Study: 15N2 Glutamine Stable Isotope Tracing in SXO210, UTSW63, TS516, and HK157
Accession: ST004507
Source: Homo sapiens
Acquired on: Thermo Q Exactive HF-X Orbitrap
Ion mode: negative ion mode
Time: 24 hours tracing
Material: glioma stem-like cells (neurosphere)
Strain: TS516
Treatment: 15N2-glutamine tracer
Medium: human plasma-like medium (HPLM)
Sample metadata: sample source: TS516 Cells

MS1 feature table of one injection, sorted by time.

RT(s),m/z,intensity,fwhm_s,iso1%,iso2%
844,119.059,5.5e4,57,-,-
844,141.048,4.9e4,14,-,-
844,73.041,3.5e4,68,-,-
845,156.991,6.8e5,6,-,-
845,330.921,1.5e5,150,-,-
845,292.904,6.1e4,76,-,-
845,432.898,3.8e4,34,-,-
845,237.124,3.6e4,125,-,-
846,194.910,5.2e4,14,-,-
848,484.879,7.4e4,65,-,-
848,588.817,4.2e4,154,-,-
849,155.004,7.1e4,29,-,-
849,534.887,5.1e4,21,-,-
850,371.880,5.7e4,55,-,-
852,131.071,4.2e4,23,-,-
852,408.891,4.2e4,67,-,-
852,378.933,3.6e4,63,-,-
852,234.999,3.6e4,47,-,-
853,392.863,3.9e4,16,-,-
855,94.993,5.4e5,129,-,-
855,172.970,4.0e5,143,-,-
855,224.847,5.6e4,25,-,-
855,294.993,4.5e4,65,-,-
855,179.009,3.7e4,83,-,-
856,572.843,9.6e4,154,-,-
856,127.015,7.5e4,268,-,-
856,140.986,6.1e4,25,-,-
856,109.040,4.7e4,23,-,-
856,119.011,4.7e4,25,-,-
856,334.969,4.4e4,55,-,-
856,292.916,3.7e4,92,-,-
857,223.020,9.1e4,238,-,-
857,124.040,8.5e4,143,-,-
857,238.993,5.4e4,55,-,-
857,488.905,4.0e4,62,-,-
857,456.857,3.5e4,98,-,-
858,99.006,5.0e5,35,-,-
858,474.866,1.1e5,145,20,-
858,252.944,4.7e4,28,-,-
858,164.012,4.6e4,18,-,-
860,217.029,1.9e5,13,-,-
862,526.848,4.9e4,98,-,-
862,200.912,4.6e4,85,-,-
863,256.991,3.4e5,143,-,-
863,408.899,1.8e5,137,-,-
863,490.840,9.9e4,67,-,-
863,454.873,5.0e4,111,-,-
863,305.023,4.6e4,32,-,-
863,96.009,3.7e4,34,-,-
864,156.991,6.9e5,19,-,-
864,250.947,5.9e5,151,-,-
864,136.015,4.4e5,9,-,-
864,217.029,1.7e5,9,-,-
864,352.925,1.4e5,145,-,-
864,438.899,7.0e4,101,-,-
866,510.876,5.4e4,111,-,-
866,194.909,4.5e4,6,-,-
866,116.071,3.9e4,79,-,-
867,214.981,4.2e5,139,-,-
867,180.017,1.0e5,115,-,-
867,99.009,5.4e4,17,-,-
867,162.982,4.1e4,121,-,-
869,76.970,1.2e5,15,-,-
869,196.970,1.1e5,102,-,-
869,119.037,4.7e4,15,-,-
869,141.048,4.6e4,9,-,-
870,119.059,4.2e4,9,-,-
870,330.929,3.9e4,70,-,-
876,92.011,5.6e5,4,-,-
877,92.011,4.8e5,10,-,-
877,384.956,2.0e5,5,-,-
881,169.029,6.1e5,6,-,-
881,85.004,6.2e4,15,-,-
882,169.031,4.9e5,13,-,-
882,385.113,4.1e5,10,-,-
882,165.986,3.5e5,16,-,-
882,165.040,2.3e5,13,-,-
882,168.976,1.4e5,10,-,-
882,224.848,1.3e5,11,-,-
882,297.047,1.1e5,12,-,-
882,270.078,9.1e4,13,-,-
882,164.061,8.1e4,12,-,-
882,362.969,6.9e4,13,-,-
883,101.061,6.8e5,17,-,-
883,384.828,4.3e5,12,10,-
885,94.980,6.6e5,10,-,-
885,384.957,4.9e5,12,-,-
885,240.059,4.0e5,13,7,-
885,313.078,1.4e5,13,-,-
885,384.928,9.6e4,13,-,-
885,149.009,8.3e4,11,-,-
885,384.998,7.6e4,12,-,-
885,224.846,7.3e4,14,-,-
885,78.919,7.1e4,12,-,-
885,73.017,5.9e4,16,-,-
885,371.066,5.0e4,11,-,-
885,74.991,4.7e4,8,-,-
885,346.974,3.7e4,17,-,-
886,384.831,5.7e5,13,8,-
886,385.109,4.0e5,13,-,-
